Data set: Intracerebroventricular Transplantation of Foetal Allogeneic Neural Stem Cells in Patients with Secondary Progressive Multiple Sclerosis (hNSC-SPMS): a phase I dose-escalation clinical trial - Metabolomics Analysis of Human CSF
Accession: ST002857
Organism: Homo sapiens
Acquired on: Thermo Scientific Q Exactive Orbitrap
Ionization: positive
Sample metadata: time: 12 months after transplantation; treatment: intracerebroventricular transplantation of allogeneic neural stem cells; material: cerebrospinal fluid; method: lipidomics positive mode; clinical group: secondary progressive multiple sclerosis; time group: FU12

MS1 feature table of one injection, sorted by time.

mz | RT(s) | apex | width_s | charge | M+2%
680.4807 | 206 | 2.8e4 | 25 | - | -
259.0967 | 206 | 2.2e4 | 42 | - | -
522.1366 | 206 | 1.8e4 | 9 | - | -
1054.2971 | 208 | 4.5e4 | 12 | 1 | -
475.1644 | 208 | 3.4e4 | 43 | - | -
764.5739 | 208 | 2.9e4 | 17 | - | -
279.1231 | 208 | 2.5e4 | 40 | - | -
266.1198 | 208 | 2.3e4 | 47 | - | -
399.3467 | 208 | 2.0e4 | 12 | - | -
512.4160 | 208 | 1.8e4 | 8 | - | -
221.0446 | 208 | 1.7e4 | 10 | - | -
156.0422 | 209 | 2.3e4 | 33 | - | -
417.1254 | 209 | 2.0e4 | 10 | - | -
457.1366 | 209 | 2.0e4 | 31 | - | -
416.0366 | 209 | 1.6e4 | 52 | - | -
1129.3172 | 210 | 5.6e4 | 14 | 1 | 65
1128.3156 | 210 | 4.5e4 | 10 | - | -
665.5686 | 210 | 2.0e4 | 5 | - | -
381.1673 | 212 | 1.7e5 | 85 | 1 | -
660.6141 | 212 | 1.2e5 | 13 | 1 | -
423.2142 | 212 | 9.6e4 | 99 | 1 | -
1202.3355 | 212 | 4.1e4 | 13 | 1 | -
628.9588 | 212 | 3.3e4 | 59 | - | -
685.6359 | 212 | 3.2e4 | 18 | - | -
255.1033 | 212 | 1.8e4 | 23 | - | -
504.2080 | 212 | 1.7e4 | 16 | - | -
727.6817 | 213 | 6.7e4 | 21 | 1 | -
239.0757 | 213 | 3.8e4 | 36 | - | -
612.9849 | 213 | 3.6e4 | 43 | - | -
1277.3554 | 213 | 3.2e4 | 7 | - | -
809.6665 | 213 | 1.7e4 | 12 | - | -
181.0717 | 213 | 1.7e4 | 10 | - | -
471.2144 | 214 | 4.1e4 | 69 | - | -
475.0924 | 214 | 1.6e4 | 25 | - | -
300.9464 | 215 | 7.9e4 | 51 | - | -
804.7107 | 215 | 5.3e4 | 18 | 1 | -
674.6297 | 215 | 4.1e4 | 18 | 1 | -
490.2286 | 215 | 3.7e4 | 63 | - | -
381.2978 | 215 | 1.8e4 | 21 | - | -
570.1897 | 215 | 1.6e4 | 25 | - | -
496.4209 | 215 | 1.5e4 | 14 | - | -
782.7231 | 217 | 5.1e4 | 7 | - | -
768.7075 | 217 | 5.1e4 | 8 | - | -
480.3231 | 217 | 3.2e4 | 91 | - | -
699.6500 | 217 | 2.4e4 | 14 | - | -
183.1130 | 217 | 1.5e4 | 13 | - | -
964.7389 | 218 | 3.2e4 | 5 | 1 | -
156.1384 | 218 | 1.6e4 | 33 | - | -
441.2250 | 219 | 1.9e5 | 96 | 1 | -
769.6738 | 219 | 1.2e5 | 18 | 1 | 29
796.7383 | 219 | 8.0e4 | 7 | 1 | -
822.7535 | 219 | 4.5e4 | 5 | - | -
562.9296 | 219 | 3.3e4 | 53 | - | -
559.4939 | 219 | 2.3e4 | 38 | - | -
489.2251 | 221 | 1.0e5 | 102 | - | -
824.7699 | 221 | 9.1e4 | 7 | 1 | -
810.7545 | 221 | 6.9e4 | 7 | 1 | -
902.8165 | 221 | 4.0e4 | 7 | - | -
453.2250 | 221 | 2.5e4 | 55 | - | -
679.0139 | 221 | 2.0e4 | 31 | - | -
264.0901 | 221 | 1.7e4 | 27 | - | -
575.1051 | 221 | 1.5e4 | 26 | - | -
876.8003 | 222 | 4.0e4 | 9 | - | -
850.7852 | 222 | 3.7e4 | 10 | - | -
838.7859 | 222 | 3.6e4 | 10 | - | -
373.0804 | 222 | 1.5e4 | 33 | - | -
483.2720 | 223 | 7.3e4 | 99 | - | -
968.7697 | 223 | 4.5e4 | 8 | 1 | -
852.8003 | 223 | 4.4e4 | 8 | - | -
399.3468 | 223 | 1.8e4 | 27 | - | -
340.3578 | 223 | 1.6e4 | 34 | - | -
284.9725 | 225 | 1.8e5 | 56 | - | -
515.0080 | 225 | 7.1e4 | 69 | - | -
546.9559 | 225 | 6.6e4 | 55 | - | -
464.9527 | 225 | 6.2e4 | 57 | - | -
218.9434 | 225 | 4.4e4 | 35 | - | -
226.1802 | 225 | 4.1e4 | 100 | - | -
366.9757 | 225 | 4.0e4 | 55 | - | -
382.9495 | 225 | 3.2e4 | 43 | - | -
136.9402 | 225 | 2.9e4 | 87 | - | -
312.3262 | 225 | 2.7e4 | 100 | - | -
710.9617 | 225 | 2.5e4 | 83 | - | -
531.2724 | 225 | 2.3e4 | 89 | - | -
792.9649 | 225 | 1.7e4 | 5 | - | -
260.9281 | 225 | 1.6e4 | 23 | - | -
540.5356 | 225 | 1.4e4 | 14 | - | -
461.2899 | 226 | 1.2e5 | 95 | - | -
448.2695 | 226 | 8.3e4 | 86 | - | -
448.9787 | 226 | 7.7e4 | 64 | - | -
527.3200 | 226 | 7.2e4 | 91 | - | -
574.3166 | 226 | 6.0e4 | 83 | - | -
202.9694 | 226 | 5.7e4 | 53 | - | -
480.9267 | 226 | 2.6e4 | 47 | - | -
316.9204 | 226 | 2.5e4 | 44 | - | -
880.8316 | 226 | 2.3e4 | 9 | - | -
379.1306 | 226 | 1.9e4 | 29 | - | -
311.3139 | 226 | 1.7e4 | 65 | - | -
498.2487 | 226 | 1.3e4 | 25 | - | -
341.1749 | 227 | 7.5e4 | 85 | - | -
972.8989 | 227 | 6.7e4 | 14 | 1 | 38
378.2180 | 227 | 6.4e4 | 85 | - | -
439.1883 | 227 | 1.4e4 | 14 | - | -
937.8612 | 229 | 9.5e4 | 17 | 1 | 37
227.0833 | 229 | 2.7e4 | 65 | - | -
359.1193 | 229 | 1.4e4 | 12 | - | -
163.0754 | 230 | 1.2e4 | 23 | - | -
1116.9963 | 231 | 2.2e4 | 12 | 1 | -
432.2374 | 231 | 1.6e4 | 18 | - | -
679.3672 | 231 | 1.4e4 | 35 | - | -
703.4050 | 232 | 1.2e4 | 14 | - | -
414.1853 | 234 | 1.8e4 | 39 | - | -
344.3525 | 234 | 1.7e4 | 35 | - | -
160.1333 | 234 | 1.4e4 | 18 | - | -
764.1785 | 234 | 1.3e4 | 18 | - | -
252.1311 | 234 | 1.1e4 | 7 | - | -
413.2324 | 235 | 3.1e4 | 91 | - | -
256.0460 | 235 | 1.1e4 | 10 | - | -
501.0864 | 236 | 1.2e4 | 9 | - | -
716.3791 | 236 | 1.1e4 | 10 | - | -
762.4574 | 238 | 1.7e4 | 42 | - | -
1285.1834 | 238 | 1.5e4 | 12 | 1 | -
261.1485 | 239 | 2.6e4 | 93 | - | -
522.1368 | 239 | 1.3e4 | 8 | - | -
614.4834 | 239 | 1.2e4 | 7 | - | -
776.9906 | 239 | 1.0e4 | 9 | - | -
438.2759 | 240 | 4.2e4 | 81 | - | -
540.4470 | 242 | 1.3e4 | 20 | - | -
199.1441 | 242 | 1.1e4 | 8 | - | -
261.1204 | 242 | 9.8e3 | 12 | - | -
189.0911 | 243 | 1.5e4 | 35 | - | -
155.1179 | 243 | 1.1e4 | 10 | - | -
245.1859 | 243 | 1.1e4 | 12 | - | -
316.3212 | 244 | 3.4e4 | 61 | - | -
202.1802 | 245 | 2.0e4 | 43 | - | -
144.1384 | 245 | 1.4e4 | 26 | - | -
470.2539 | 245 | 1.3e4 | 27 | - | -
475.0924 | 245 | 1.3e4 | 18 | - | -
378.1996 | 247 | 7.7e4 | 85 | 1 | -
412.1885 | 247 | 4.6e4 | 65 | 1 | -
342.1782 | 247 | 2.2e4 | 65 | - | -
174.1490 | 247 | 1.5e4 | 23 | - | -
185.1286 | 247 | 1.3e4 | 8 | - | -
241.0979 | 247 | 1.2e4 | 10 | - | -
130.1592 | 248 | 1.4e5 | 103 | - | -
431.2431 | 248 | 1.1e5 | 82 | 1 | -
525.1890 | 248 | 4.2e4 | 66 | - | -
201.0720 | 248 | 2.6e4 | 81 | - | -
661.3577 | 248 | 2.3e4 | 70 | - | -
457.1991 | 248 | 2.0e4 | 44 | - | -
454.2362 | 248 | 1.7e4 | 39 | - | -
279.2320 | 248 | 1.3e4 | 13 | - | -
318.3005 | 248 | 1.2e4 | 10 | - | -
734.3897 | 249 | 2.2e4 | 66 | - | -
248.0507 | 249 | 1.7e4 | 27 | - | -
444.1505 | 249 | 1.3e4 | 9 | - | -
205.0038 | 251 | 4.2e4 | 85 | - | -
671.2431 | 251 | 1.4e4 | 35 | - | -
479.2850 | 251 | 1.4e4 | 29 | - | -
157.0973 | 251 | 1.2e4 | 8 | - | -
517.2112 | 253 | 1.3e4 | 14 | - | -
470.1349 | 255 | 3.0e4 | 48 | - | -
449.2734 | 255 | 2.9e4 | 77 | - | -
504.2081 | 255 | 2.8e4 | 57 | - | -
399.1655 | 255 | 2.0e4 | 31 | - | -
222.1239 | 255 | 1.9e4 | 31 | - | -
452.3947 | 255 | 1.7e4 | 59 | - | -
613.1644 | 255 | 1.5e4 | 31 | - | -
224.0979 | 255 | 1.3e4 | 9 | - | -
160.0456 | 256 | 3.5e4 | 51 | - | -
241.1733 | 256 | 1.8e4 | 61 | - | -
198.1490 | 256 | 1.5e4 | 18 | - | -
421.2502 | 256 | 1.5e4 | 49 | - | -
195.0542 | 256 | 1.4e4 | 23 | - | -
394.1798 | 257 | 4.4e4 | 87 | - | -
220.1031 | 259 | 6.6e4 | 59 | - | -
477.1891 | 259 | 6.2e4 | 66 | - | -
173.0962 | 259 | 4.7e4 | 82 | - | -
161.0961 | 259 | 3.1e4 | 98 | - | -
479.1857 | 259 | 2.8e4 | 72 | - | -
575.3201 | 259 | 2.5e4 | 79 | - | -
493.2587 | 259 | 2.3e4 | 78 | - | -
347.0963 | 259 | 1.4e4 | 10 | - | -
396.2287 | 260 | 8.2e4 | 89 | - | -
299.1642 | 260 | 5.8e4 | 85 | - | -
203.0932 | 260 | 3.7e4 | 40 | - | -
526.2821 | 260 | 2.5e4 | 74 | - | -
297.2427 | 260 | 1.9e4 | 25 | - | -
527.1861 | 260 | 1.9e4 | 56 | - | -
240.1026 | 260 | 1.8e4 | 44 | - | -
282.1226 | 260 | 1.6e4 | 8 | - | -
768.4108 | 260 | 1.6e4 | 65 | - | -
344.1039 | 260 | 1.3e4 | 17 | - | -
262.1501 | 261 | 2.1e5 | 48 | 1 | 20
198.2047 | 261 | 1.1e5 | 95 | - | -
490.3165 | 261 | 3.0e4 | 95 | - | -
501.2333 | 261 | 2.8e4 | 46 | - | -
493.1665 | 261 | 1.9e4 | 66 | - | -
202.0675 | 261 | 1.9e4 | 70 | - | -
379.1306 | 261 | 1.8e4 | 26 | - | -
549.2351 | 261 | 1.4e4 | 10 | - | -
192.1099 | 262 | 5.7e4 | 91 | - | -
156.1578 | 262 | 3.0e4 | 94 | - | -
467.2435 | 262 | 2.2e4 | 73 | - | -
570.4578 | 262 | 2.2e4 | 90 | - | -
493.1011 | 262 | 1.8e4 | 69 | - | -
453.1165 | 262 | 1.6e4 | 16 | - | -
590.4266 | 262 | 1.6e4 | 42 | - | -
359.1857 | 262 | 1.5e4 | 48 | - | -
437.2374 | 264 | 3.7e4 | 73 | - | -
417.1319 | 264 | 3.6e4 | 44 | - | -
394.3462 | 264 | 2.0e4 | 70 | - | -
424.3636 | 264 | 1.9e4 | 66 | - | -
528.3227 | 264 | 1.6e4 | 60 | - | -
485.2730 | 265 | 2.4e5 | 85 | - | -
419.2621 | 265 | 1.6e5 | 95 | - | -
135.0805 | 265 | 1.1e5 | 91 | - | -
238.1055 | 265 | 3.4e4 | 44 | - | -
468.2652 | 265 | 2.4e4 | 70 | - | -
220.1395 | 265 | 2.0e4 | 44 | - | -
470.0904 | 265 | 1.7e4 | 29 | - | -
288.0661 | 265 | 1.6e4 | 26 | - | -
431.0688 | 265 | 1.6e4 | 16 | - | -
280.1511 | 265 | 1.4e4 | 18 | - | -
475.0925 | 265 | 1.4e4 | 9 | - | -
290.2690 | 266 | 3.9e4 | 116 | - | -
257.1683 | 266 | 2.8e4 | 132 | - | -
397.1419 | 266 | 2.6e4 | 79 | - | -
438.1418 | 266 | 2.2e4 | 53 | - | -
241.0980 | 266 | 1.8e4 | 29 | - | -
454.2360 | 266 | 1.6e4 | 14 | - | -
435.1422 | 268 | 1.5e5 | 57 | - | -
430.2590 | 268 | 3.8e4 | 99 | - | -
170.1541 | 268 | 3.6e4 | 99 | - | -
184.1698 | 268 | 3.5e4 | 98 | - | -
231.0684 | 268 | 1.5e4 | 27 | - | -
546.4005 | 268 | 1.3e4 | 14 | - | -
642.3427 | 269 | 6.6e4 | 85 | - | -
271.0507 | 269 | 4.9e4 | 64 | - | -
462.2937 | 269 | 3.6e4 | 89 | - | -
225.2092 | 269 | 2.9e4 | 56 | - | -
478.1918 | 269 | 2.7e4 | 57 | - | -
302.3054 | 269 | 2.2e4 | 73 | - | -
401.1959 | 269 | 1.8e4 | 57 | - | -
526.1910 | 269 | 1.7e4 | 55 | - | -
469.0928 | 269 | 1.5e4 | 20 | - | -
184.1334 | 269 | 1.4e4 | 17 | - | -
251.1642 | 270 | 2.5e5 | 100 | - | -
420.2463 | 270 | 9.7e4 | 85 | - | -
360.2078 | 270 | 5.2e4 | 96 | - | -
538.3166 | 270 | 2.7e4 | 77 | - | -
415.1521 | 270 | 2.5e4 | 81 | - | -
401.2322 | 270 | 2.3e4 | 73 | - | -
344.1040 | 270 | 1.8e4 | 17 | - | -
220.1696 | 270 | 1.7e4 | 72 | - | -
221.1347 | 270 | 1.7e4 | 31 | - | -
367.3766 | 270 | 1.5e4 | 8 | - | -
439.1884 | 270 | 1.5e4 | 20 | - | -
660.3531 | 272 | 5.2e4 | 81 | - | -
204.0198 | 272 | 3.8e4 | 74 | - | -
154.1421 | 272 | 3.7e4 | 146 | - | -
433.1085 | 272 | 2.8e4 | 46 | - | -
158.1541 | 272 | 1.9e4 | 76 | - | -
643.3463 | 273 | 3.4e4 | 83 | - | -
721.4137 | 273 | 1.8e4 | 20 | - | -
762.4566 | 273 | 1.8e4 | 14 | - | -
167.1544 | 274 | 7.7e4 | 157 | - | -
251.1279 | 274 | 7.5e4 | 87 | - | -
450.2489 | 274 | 2.6e4 | 74 | - | -
383.2218 | 274 | 2.3e4 | 70 | - | -
496.4209 | 274 | 1.9e4 | 51 | - | -
442.1782 | 274 | 1.6e4 | 12 | - | -
430.2438 | 274 | 1.5e4 | 56 | - | -
156.1385 | 274 | 1.5e4 | 27 | - | -
290.0816 | 275 | 8.4e4 | 65 | - | -
252.1674 | 275 | 4.7e4 | 86 | - | -
239.1009 | 275 | 3.8e4 | 43 | - | -
419.2069 | 275 | 2.1e4 | 70 | - | -
457.1991 | 275 | 1.9e4 | 17 | - | -
575.1055 | 275 | 1.7e4 | 36 | - | -
613.1635 | 275 | 1.4e4 | 12 | - | -
230.1752 | 275 | 1.2e4 | 7 | - | -
479.3200 | 277 | 1.7e5 | 91 | - | -
419.2264 | 277 | 4.0e4 | 87 | - | -
170.1733 | 277 | 2.9e4 | 82 | - | -
198.1854 | 277 | 1.9e4 | 69 | - | -
239.2250 | 277 | 1.8e4 | 53 | - | -
436.2337 | 279 | 1.4e5 | 82 | - | -
702.3998 | 279 | 3.4e4 | 73 | - | -
387.1804 | 279 | 1.9e4 | 70 | - | -
142.1228 | 279 | 1.6e4 | 68 | - | -
399.3467 | 279 | 1.6e4 | 31 | - | -
169.1700 | 281 | 2.3e5 | 94 | - | -
247.0507 | 281 | 2.1e5 | 73 | - | -
526.3167 | 281 | 2.0e5 | 93 | - | -
467.2624 | 281 | 1.2e5 | 87 | - | -
141.1387 | 281 | 9.7e4 | 89 | - | -
225.1962 | 281 | 5.0e4 | 107 | - | -
228.0197 | 281 | 4.8e4 | 82 | - | -
486.2759 | 281 | 4.7e4 | 82 | - | -
502.2356 | 281 | 3.2e4 | 93 | - | -
420.2648 | 281 | 2.6e4 | 77 | - | -
248.0348 | 281 | 2.5e4 | 78 | - | -
284.1858 | 281 | 2.1e4 | 68 | - | -
452.1230 | 281 | 2.1e4 | 46 | - | -
244.1908 | 281 | 1.9e4 | 70 | - | -
211.1936 | 281 | 1.8e4 | 49 | - | -
614.4837 | 281 | 1.5e4 | 34 | - | -
418.2225 | 282 | 1.6e5 | 90 | - | -
437.1388 | 282 | 6.8e4 | 52 | - | -
274.2741 | 282 | 6.4e4 | 113 | - | -
462.1611 | 282 | 5.5e4 | 52 | - | -
441.1758 | 282 | 4.3e4 | 44 | - | -
720.4102 | 282 | 3.5e4 | 85 | - | -
472.1316 | 282 | 2.4e4 | 56 | - | -
512.4160 | 282 | 2.0e4 | 69 | - | -
245.1859 | 282 | 1.7e4 | 29 | - | -
219.0741 | 282 | 1.7e4 | 7 | - | -
678.3638 | 283 | 4.2e4 | 51 | 1 | -
478.1385 | 283 | 3.2e4 | 36 | - | -
193.0066 | 283 | 3.1e4 | 34 | - | -
212.0373 | 283 | 2.7e4 | 35 | - | -
297.2426 | 283 | 1.6e4 | 8 | - | -
459.1867 | 285 | 1.1e5 | 43 | 1 | -
236.0726 | 285 | 6.7e4 | 31 | - | -
451.1197 | 285 | 6.2e4 | 48 | - | -
255.1035 | 285 | 4.5e4 | 10 | - | -
256.1843 | 285 | 4.0e4 | 38 | - | -
278.1277 | 285 | 3.4e4 | 43 | - | -
177.0437 | 286 | 2.3e5 | 7 | - | -
218.1067 | 286 | 2.0e5 | 7 | - | -
235.1220 | 286 | 1.7e5 | 5 | - | -
175.0644 | 286 | 1.7e5 | 7 | - | -
218.0702 | 286 | 1.7e5 | 33 | - | -
237.1376 | 286 | 1.6e5 | 7 | - | -
301.0448 | 286 | 1.5e5 | 5 | - | -
260.1536 | 286 | 1.4e5 | 7 | - | -
342.0716 | 286 | 1.3e5 | 5 | - | -
319.0555 | 286 | 1.3e5 | 5 | - | -
177.0801 | 286 | 1.2e5 | 7 | - | -
217.1115 | 286 | 1.2e5 | 5 | - | -
326.0939 | 286 | 1.1e5 | 5 | - | -
277.1690 | 286 | 1.1e5 | 5 | - | -
146.1541 | 286 | 1.0e5 | 49 | - | -
279.1846 | 286 | 1.0e5 | 7 | - | -
303.0779 | 286 | 9.6e4 | 5 | - | -
249.2539 | 286 | 8.8e4 | 5 | - | -
475.1646 | 286 | 7.9e4 | 9 | - | -
216.0911 | 286 | 7.8e4 | 7 | - | -
237.1012 | 286 | 7.3e4 | 9 | - | -
241.1229 | 286 | 6.8e4 | 5 | - | -
321.0802 | 286 | 6.8e4 | 4 | - | -
239.1260 | 286 | 6.7e4 | 33 | - | -
235.2382 | 286 | 6.3e4 | 5 | - | -
337.0576 | 286 | 6.0e4 | 4 | - | -
199.0758 | 286 | 5.8e4 | 5 | - | -
247.1141 | 286 | 5.7e4 | 9 | - | -
258.1381 | 286 | 5.6e4 | 5 | - | -
209.2013 | 286 | 4.6e4 | 148 | - | -
496.3404 | 286 | 4.5e4 | 5 | - | -
198.0804 | 286 | 4.4e4 | 5 | - | -
199.0391 | 286 | 4.1e4 | 40 | - | -
323.0773 | 286 | 4.0e4 | 8 | - | -
201.1085 | 286 | 3.9e4 | 9 | - | -
195.0543 | 286 | 3.4e4 | 5 | - | -
222.0925 | 286 | 3.2e4 | 13 | - | -
524.3719 | 286 | 3.2e4 | 5 | - | -
222.0651 | 286 | 2.6e4 | 5 | - | -
282.1226 | 286 | 2.6e4 | 20 | - | -
221.1235 | 287 | 2.4e5 | 39 | 1 | 16
181.0287 | 287 | 2.4e5 | 7 | - | -
165.0512 | 287 | 1.9e5 | 5 | - | -
178.0502 | 287 | 1.7e5 | 7 | - | -
161.0661 | 287 | 1.7e5 | 7 | - | -
241.0862 | 287 | 1.6e5 | 7 | - | -
185.0828 | 287 | 1.6e5 | 7 | - | -
225.1086 | 287 | 1.5e5 | 7 | - | -
140.0020 | 287 | 1.5e5 | 7 | - | -
159.0329 | 287 | 1.4e5 | 7 | - | -
158.0117 | 287 | 1.4e5 | 8 | - | -
241.0362 | 287 | 1.3e5 | 4 | - | -
140.9859 | 287 | 1.2e5 | 8 | - | -
155.9956 | 287 | 9.9e4 | 7 | - | -
158.0491 | 287 | 9.5e4 | 7 | - | -
143.0552 | 287 | 9.3e4 | 7 | - | -
305.1101 | 287 | 9.1e4 | 4 | - | -
180.0455 | 287 | 8.0e4 | 5 | - | -
160.0169 | 287 | 7.9e4 | 7 | - | -
201.0975 | 287 | 7.8e4 | 7 | - | -
379.0751 | 287 | 7.7e4 | 4 | - | -
260.0809 | 287 | 7.3e4 | 7 | - | -
202.2280 | 287 | 7.2e4 | 5 | - | -
216.0532 | 287 | 6.9e4 | 7 | - | -
279.1119 | 287 | 6.6e4 | 5 | - | -
261.1551 | 287 | 6.6e4 | 8 | - | -
176.9833 | 287 | 6.1e4 | 7 | - | -
158.9726 | 287 | 6.0e4 | 7 | - | -
160.0067 | 287 | 5.6e4 | 7 | - | -
237.0640 | 287 | 5.2e4 | 7 | - | -
261.1812 | 287 | 4.9e4 | 5 | - | -
179.0479 | 287 | 4.9e4 | 8 | - | -
